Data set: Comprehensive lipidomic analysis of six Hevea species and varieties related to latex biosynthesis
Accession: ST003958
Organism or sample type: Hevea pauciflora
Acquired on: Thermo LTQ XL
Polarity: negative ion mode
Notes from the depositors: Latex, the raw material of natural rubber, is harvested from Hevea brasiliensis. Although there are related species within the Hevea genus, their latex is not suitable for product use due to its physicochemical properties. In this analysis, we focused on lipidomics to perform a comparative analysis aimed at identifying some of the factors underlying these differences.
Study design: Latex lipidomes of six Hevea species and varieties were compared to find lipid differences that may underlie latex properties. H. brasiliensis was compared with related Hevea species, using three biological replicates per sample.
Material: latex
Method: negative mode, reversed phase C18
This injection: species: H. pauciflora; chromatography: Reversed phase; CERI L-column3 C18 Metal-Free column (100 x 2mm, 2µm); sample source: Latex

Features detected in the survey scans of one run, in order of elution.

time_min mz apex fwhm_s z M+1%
2.48 1146.0 2.6e3 57 - -
2.71 544.1 2.2e3 11 - -
2.77 249.1 1.3e4 8 1 26
2.84 641.1 1.2e4 221 - -
2.84 529.2 5.1e3 12 - -
2.84 519.1 3.0e3 10 - -
2.84 544.1 1.8e3 5 - -
2.87 1122.3 3.4e3 283 - -
2.87 501.2 2.8e3 10 - -
2.89 219.8 2.2e3 10 - -
2.90 1129.3 7.2e3 53 - -
2.91 880.4 2.1e3 14 - -
2.94 1106.1 3.2e3 160 - -
3.01 210.9 3.5e3 14 - -
3.13 249.1 1.4e4 39 - -
3.13 1262.7 2.4e3 30 - -
3.21 250.2 2.8e3 29 - -
3.26 544.1 2.5e3 11 - -
3.26 880.4 2.1e3 5 - -
3.27 210.9 4.1e3 9 - -
3.40 529.2 3.6e3 8 - -
3.47 233.2 7.6e3 76 - -
3.49 880.4 2.3e3 21 - -
3.55 250.2 3.0e3 7 - -
3.58 543.1 8.1e3 118 - -
3.82 1146.0 3.0e3 64 - -
3.84 425.1 3.3e3 18 - -
4.09 425.1 2.9e3 12 - -
4.21 210.9 3.6e3 9 - -
4.35 233.1 7.7e3 6 - -
4.35 1262.7 2.5e3 13 - -
4.40 210.9 3.2e3 11 - -
4.45 425.1 2.9e3 16 - -
4.55 642.1 4.5e3 67 - -
4.56 210.9 2.9e3 19 - -
4.70 249.1 1.5e4 76 - -
4.70 233.2 6.9e3 21 - -
4.92 1146.0 2.5e3 15 - -
4.94 233.2 7.9e3 22 - -
5.03 641.1 1.2e4 136 - -
5.11 1122.3 2.9e3 44 - -
5.15 642.1 4.1e3 50 - -
5.17 502.1 2.9e3 11 - -
5.21 1146.0 2.9e3 10 - -
5.28 233.2 5.5e3 9 - -
5.31 249.1 1.3e4 41 - -
5.36 1163.1 2.0e3 9 - -
5.38 233.2 7.2e3 12 - -
5.41 210.9 3.7e3 20 - -
5.42 1129.3 7.4e3 162 - -
5.43 880.4 2.2e3 10 - -
5.49 1106.1 3.3e3 246 - -
5.67 544.1 2.7e3 11 - -
5.71 250.2 2.7e3 14 - -
5.79 543.1 8.2e3 238 - -
5.83 642.1 3.6e3 53 - -
5.87 249.1 1.4e4 15 - -
5.87 233.2 6.7e3 18 - -
5.95 880.4 2.0e3 4 - -
5.95 1262.7 2.0e3 4 - -
5.97 593.2 2.9e3 5 - -
6.15 311.2 2.3e3 11 - -
6.17 210.9 3.0e3 50 - -
6.29 233.2 6.1e3 29 - -
6.29 1262.7 1.8e3 17 - -
6.32 1122.3 2.9e3 33 - -
6.37 249.1 1.4e4 10 - -
6.47 249.1 1.2e4 10 1 21
6.47 214.9 2.2e3 14 - -
6.55 1262.7 2.1e3 13 - -
6.55 311.2 2.0e3 7 - -
6.59 249.1 1.4e4 13 - -
6.59 544.1 2.3e3 20 - -
6.69 201.9 1.5e3 10 - -
6.74 485.1 1.9e3 11 - -
6.81 1146.0 2.9e3 140 - -
6.82 425.1 5.5e3 38 - -
6.94 249.1 1.3e4 35 1 16
7.06 1122.3 3.0e3 206 - -
7.39 641.1 1.2e4 569 1 36
7.42 249.1 1.3e4 14 1 16
7.42 425.1 5.5e3 25 - -
7.45 503.1 2.3e3 40 - -
7.45 1262.7 2.2e3 16 - -
7.51 250.1 3.0e3 15 - -
7.56 637.1 2.7e3 15 - -
7.68 214.9 1.8e3 11 - -
7.70 501.1 1.6e4 114 - -
7.73 643.1 1.7e3 16 - -
7.75 249.1 1.4e4 16 - -
7.92 544.1 2.1e3 9 - -
7.93 249.1 1.5e4 156 - -
7.96 502.1 7.1e3 184 - -
7.96 216.6 1.4e3 10 - -
7.99 485.3 3.2e3 21 - -
8.01 1262.7 2.4e3 48 - -
8.02 325.2 3.2e3 30 - -
8.05 880.4 2.2e3 18 - -
8.05 247.1 1.5e3 15 - -
8.11 250.2 3.1e3 24 - -
8.15 501.1 1.6e4 168 - -
8.18 544.1 2.4e3 20 - -
8.21 267.2 1.4e3 17 - -
8.28 517.1 4.0e3 81 - -
8.28 485.3 3.8e3 22 - -
8.31 503.1 6.4e3 28 - -
8.31 1146.0 2.5e3 42 - -
8.47 485.3 7.0e3 42 - -
8.55 233.2 7.1e3 71 - -
8.55 425.1 4.2e3 71 - -
8.55 210.9 2.7e3 54 - -
8.63 209.1 1.3e3 19 - -
8.66 250.2 2.8e3 35 - -
8.66 544.1 2.7e3 24 - -
8.66 1146.0 2.6e3 37 - -
8.74 573.4 2.8e4 14 1 28
8.74 504.1 2.5e3 30 - -
8.74 387.0 1.8e3 17 - -
8.90 593.2 1.4e4 208 1 46
8.90 503.1 6.0e3 46 - -
9.16 625.4 9.3e3 14 - -
9.23 573.4 1.9e5 13 1 29
9.23 513.4 2.2e4 13 1 26
9.23 641.4 2.1e4 13 1 32
9.23 590.4 1.4e4 14 - -
9.23 572.4 1.2e4 13 - -
9.23 563.4 1.1e4 13 - -
9.23 202.1 1.3e3 30 - -
9.42 543.1 7.2e3 89 1 28
9.67 1262.7 2.5e3 17 - -
9.68 637.1 1.2e4 89 - -
9.80 233.2 6.9e3 95 - -
9.80 638.2 5.5e3 72 - -
9.80 517.1 3.2e3 44 - -
9.83 485.3 1.2e4 59 - -
9.98 659.2 2.0e3 13 - -
10.13 757.2 3.0e3 61 - -
10.13 544.1 1.9e3 22 - -
10.24 517.1 3.1e3 13 - -
10.27 485.3 7.9e3 16 - -
10.27 473.3 3.7e3 10 - -
10.30 425.1 6.0e3 17 - -
10.36 543.1 7.1e3 105 - -
10.39 637.1 8.5e3 72 - -
10.45 577.2 4.2e3 87 - -
10.48 1122.3 2.8e3 48 - -
10.48 210.9 1.8e3 16 - -
10.51 486.3 2.3e3 29 - -
10.57 485.3 7.6e3 24 - -
10.57 489.3 2.4e3 15 - -
10.60 249.1 1.6e4 15 1 17
10.79 295.0 1.9e3 11 - -
10.81 211.0 2.9e3 14 - -
10.85 250.1 2.4e3 27 - -
11.03 757.2 4.0e3 77 - -
11.15 1129.3 7.6e3 393 - -
11.15 642.1 3.6e3 132 - -
11.26 685.2 2.6e3 25 - -
11.26 250.1 2.3e3 21 - -
11.35 233.2 6.3e3 24 - -
11.36 485.3 4.9e3 11 - -
11.36 517.1 2.8e3 21 - -
11.40 501.1 1.3e4 67 - -
11.45 638.2 3.0e3 57 - -
11.50 485.3 4.3e3 14 - -
11.50 1146.0 3.0e3 237 - -
11.54 425.1 4.4e3 63 - -
11.61 593.2 8.8e3 23 - -
11.61 880.4 1.9e3 15 - -
11.66 1163.1 2.0e3 30 - -
11.70 757.2 4.0e3 18 - -
11.85 485.3 5.5e3 16 - -
11.85 502.1 4.5e3 11 - -
11.89 775.4 4.6e3 6 - -
11.91 491.2 5.4e3 5 - -
11.91 210.9 1.8e3 5 - -
11.95 541.2 3.2e3 9 - -
11.95 1044.9 3.1e3 11 - -
11.98 485.3 5.4e3 39 - -
12.02 593.2 9.9e3 162 - -
12.02 1262.6 2.3e3 11 - -
12.06 1122.3 2.7e3 76 - -
12.11 503.2 2.4e3 13 - -
12.16 789.2 2.9e3 13 - -
12.20 770.5 5.3e3 9 - -
12.23 1106.1 3.4e3 390 - -
12.26 715.2 2.7e3 37 - -
12.32 757.2 2.8e3 16 - -
12.35 729.4 1.0e4 13 1 44
12.43 517.1 4.0e3 51 - -
12.43 461.4 2.2e3 13 - -
12.48 502.1 4.7e3 61 - -
12.56 685.2 3.6e3 75 - -
12.72 517.2 2.9e3 11 - -
12.75 250.2 3.5e3 20 - -
12.84 1262.7 2.4e3 37 - -
12.89 685.2 4.4e3 18 - -
12.96 642.1 2.8e3 16 - -
12.96 655.4 2.6e3 9 - -
13.03 543.2 3.7e3 10 - -
